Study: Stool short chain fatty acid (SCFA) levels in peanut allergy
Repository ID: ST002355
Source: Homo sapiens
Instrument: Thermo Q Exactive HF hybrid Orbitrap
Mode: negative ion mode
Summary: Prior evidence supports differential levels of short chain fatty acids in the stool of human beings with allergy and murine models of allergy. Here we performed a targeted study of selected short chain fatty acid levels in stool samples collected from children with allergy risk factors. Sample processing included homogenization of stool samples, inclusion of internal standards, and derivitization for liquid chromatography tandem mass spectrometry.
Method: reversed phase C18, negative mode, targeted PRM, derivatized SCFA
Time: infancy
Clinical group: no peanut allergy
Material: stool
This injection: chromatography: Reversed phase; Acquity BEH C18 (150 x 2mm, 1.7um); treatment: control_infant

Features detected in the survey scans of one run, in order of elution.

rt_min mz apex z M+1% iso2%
6.95 195.0055 5.7e3 - - -
6.95 152.0458 5.2e3 - - -
6.95 287.9062 1.1e4 - - -
6.95 307.8912 1.0e4 - - -
6.95 342.8255 9.2e3 - - -
6.95 305.9719 9.2e3 - - -
6.95 218.3212 9.2e3 - - -
6.95 182.9769 8.8e3 - - -
6.95 266.9903 7.9e3 - - -
6.95 179.0346 7.2e3 - - -
6.95 287.0166 6.5e3 - - -
6.95 236.8781 6.8e3 - - -
6.96 182.9213 2.4e4 - - -
6.96 325.8628 1.3e4 - - -
6.96 228.9638 8.8e3 - - -
6.96 254.9174 8.2e3 - - -
6.96 155.9308 7.5e3 - - -
6.96 259.8564 7.1e3 - - -
6.96 164.8970 6.5e3 - - -
6.96 326.0093 5.6e3 - - -
6.96 231.0089 5.3e3 - - -
6.96 178.9933 1.8e4 - - -
6.96 199.8048 1.6e4 - - -
6.96 235.9921 1.5e4 - - -
6.96 203.8443 1.4e4 - - -
6.96 219.8626 1.3e4 - - -
6.96 339.9093 8.5e3 - - -
6.96 433.8723 7.2e3 - - -
6.96 154.0139 6.3e3 - - -
6.96 218.9824 5.9e3 - - -
6.96 269.0424 5.9e3 - - -
6.96 195.9244 5.8e3 - - -
6.96 184.8968 5.5e3 - - -
6.97 257.0258 1.4e4 - - -
6.97 155.0119 5.8e3 - - -
6.97 172.9292 7.1e3 - - -
6.97 230.9001 6.3e3 - - -
6.97 196.9409 5.4e3 - - -
6.97 224.8036 5.1e3 - - -
6.98 309.8707 1.0e4 - - -
6.98 226.9277 8.7e3 - - -
6.98 226.9008 8.6e3 - - -
6.98 213.8731 6.9e3 - - -
6.98 231.1240 6.5e3 - - -
6.99 363.8702 5.9e3 - - -
6.99 221.0242 5.7e3 - - -
6.99 384.0823 7.6e3 - - -
6.99 332.9226 6.2e3 - - -
6.99 372.9027 5.4e3 - - -
6.99 283.9547 5.4e3 - - -
7.00 267.9093 1.0e4 - - -
7.00 352.0714 8.1e3 - - -
7.00 288.9371 7.6e3 - - -
7.00 211.8307 7.1e3 - - -
7.00 162.8385 1.6e4 - - -
7.00 177.8651 5.4e3 - - -
7.03 174.9983 9.3e3 - - -
7.03 168.9805 6.1e3 - - -
7.04 285.0173 5.4e3 - - -
7.05 341.0897 2.3e4 1 19 -
7.05 294.0739 5.3e3 - - -
7.06 176.9516 8.8e3 - - -
7.06 296.1449 6.1e3 - - -
7.06 170.8327 1.9e4 - - -
7.07 298.8879 5.9e3 - - -
7.07 442.1492 5.3e3 - - -
7.07 263.0153 5.6e3 - - -
7.07 160.9148 5.2e3 - - -
7.07 155.8650 6.1e3 - - -
7.08 168.8357 1.4e4 - - -
7.08 372.9028 5.3e3 - - -
7.08 314.8514 8.3e3 - - -
7.08 326.9044 6.6e3 - - -
7.09 288.0446 1.1e4 - - -
7.09 277.0161 8.7e3 - - -
7.09 159.0656 6.4e3 - - -
7.09 261.8929 5.2e3 - - -
7.09 222.9837 7.2e3 - - -
7.09 242.0387 6.0e3 - - -
7.09 177.8443 5.8e3 - - -
7.10 220.9548 6.7e3 - - -
7.10 293.1262 1.3e4 - - -
7.10 164.9283 1.1e4 - - -
7.10 212.9108 5.1e3 - - -
7.10 259.8167 1.6e4 - - -
7.10 189.0166 7.4e3 - - -
7.11 191.0195 9.6e3 - - -
7.11 190.9933 5.2e3 - - -
7.11 307.8755 6.7e3 - - -
7.11 181.9373 6.0e3 - - -
7.11 225.0620 5.4e3 - - -
7.12 295.8823 6.3e3 - - -
7.12 237.8977 6.0e3 - - -
7.13 168.9234 5.8e3 - - -
7.13 158.0816 6.6e3 - - -
7.13 211.9925 5.9e3 - - -
7.13 413.0265 5.3e3 - - -
7.13 411.8557 5.3e3 - - -
7.13 384.9951 5.2e3 - - -
7.14 282.1101 6.8e3 - - -
